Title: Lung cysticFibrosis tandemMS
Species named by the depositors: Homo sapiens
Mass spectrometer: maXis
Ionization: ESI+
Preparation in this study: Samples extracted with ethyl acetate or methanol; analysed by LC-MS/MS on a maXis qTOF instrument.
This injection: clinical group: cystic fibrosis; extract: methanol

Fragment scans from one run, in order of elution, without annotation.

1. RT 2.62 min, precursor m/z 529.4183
strong (>30%): 376.2854 400.2851 413.3134 487.3515 488.3557
medium (5-30%): 112.1114 147.1172 157.0950 161.0975 178.1362 187.1644 197.1358 253.1992 271.2015 299.0666 341.2782 358.2761 358.9367 359.2734 360.2819 377.2957 389.2763 424.8682 436.3034 470.8854 508.3952 509.9440 527.2870

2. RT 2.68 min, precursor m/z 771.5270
strong (>30%): 573.4030 595.3903 596.3948 613.3951
medium (5-30%): 116.1057 158.1153 160.1244 296.8244 323.2063 325.1586 397.2700 423.2503 435.3195 440.2498 497.5890 528.3525 537.3462 574.4094 577.3820 581.8913 595.4503 596.9027 614.4024 616.5186 624.8605 686.4173 692.2153 727.7943

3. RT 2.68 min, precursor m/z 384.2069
strong (>30%): 123.1177 144.0782 158.1128 159.1214 168.1347 177.0175 186.9877 187.0720 189.1239 213.0921 253.8772 295.7047 301.9536 310.1500 320.3548 321.1066 323.2242 327.2175 330.0667 335.8533 336.2363 340.4006 341.2344 365.0692 367.3268 368.0135

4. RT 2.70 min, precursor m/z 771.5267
strong (>30%): 595.3903 596.3983 613.3984 614.4040
medium (5-30%): 159.1214 171.1118 265.1354 283.1549 298.9773 375.2736 440.2980 456.2832 460.0179 494.3366 497.3124 498.3390 525.4660 527.3326 549.3552 573.4142 574.3989 599.3304 615.3967 628.0471 673.8815 703.2877 711.1074 768.8695

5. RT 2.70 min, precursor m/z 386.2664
strong (>30%): 158.1205
medium (5-30%): 116.0699 116.1048 128.1032 139.1162 220.7541 222.9915 247.0073 266.2087 271.1492 281.9977 283.9991 296.1186 297.3078 301.0380 307.2067 308.1315 310.0797 332.8592 334.8772 343.0558 350.8228 363.9599 378.9788 383.7576 384.1917 384.2939 384.7052

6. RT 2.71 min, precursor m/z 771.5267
strong (>30%): 595.3976 596.3897 613.4046 655.4154
medium (5-30%): 184.0718 298.0272 340.2940 378.2587 385.1814 430.0470 453.2878 456.2906 465.3128 479.3084 497.3081 540.3414 551.3931 573.4070 594.9985 615.3796 642.8062 642.9373 652.5222 688.6235 705.5001 713.4489 754.8774 769.4488

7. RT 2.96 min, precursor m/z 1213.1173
strong (>30%): 275.0367 277.0340 292.0635 922.0128
medium (5-30%): 147.8735 149.8883 158.9744 196.9906 235.0120 240.0652 261.2942 273.3090 274.9989 276.0406 278.0381 279.0335 293.0676 294.0621 370.1880 376.1604 830.7834 838.3931 970.3004 1012.8295 1036.7443 1121.2073 1133.7596 1154.3375

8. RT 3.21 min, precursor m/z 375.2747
strong (>30%): 115.0745 116.0715 116.1089 158.1193 174.1491 189.0553 207.9049 218.1163 232.0706 238.1455 260.0030 296.2148 309.0190 312.0269 318.0618 345.1888 357.1523 363.2113
medium (5-30%): 117.1045 127.0740 186.1409 205.0576 231.0033 294.0133 294.9624 313.0399 351.2140 353.0508

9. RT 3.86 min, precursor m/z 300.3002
strong (>30%): 282.2770
medium (5-30%): 107.0787 152.0763 158.9207 169.9272 192.1647 207.0482 208.9391 227.8815 242.8420 252.2634 253.2847 254.2450 254.2704 257.0284 257.2516 258.9713 264.2874 265.2618 274.1617 283.2812 284.1468 284.2943

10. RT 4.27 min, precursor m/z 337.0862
strong (>30%): 151.8752 165.9259 181.9321 184.1770 224.1219 225.9723 236.1633 267.0858 278.2451 279.1052 283.0310 283.8650 288.9863 292.9023 295.0070 335.1753 335.3101

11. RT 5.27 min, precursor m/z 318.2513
strong (>30%): 138.8326 141.1394 158.9634 159.1240 174.9168 189.0857 192.0491 205.8706 219.2110 220.8194 222.0569 228.1820 233.9004 235.8701 247.9214 252.9082 257.8840 274.9036 278.2519 280.1235 282.2787 282.9978 284.0899 292.8958 312.9770 313.2023 316.1527 316.2871

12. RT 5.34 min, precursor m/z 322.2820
strong (>30%): 124.9768 133.9119 159.1314 186.8979 189.0992 192.0048 192.8659 205.9447 208.9448 212.1550 216.8813 223.8421 258.1012 261.9219 282.2718 296.3036 302.2820 307.1754 319.0919 319.8982 320.2408
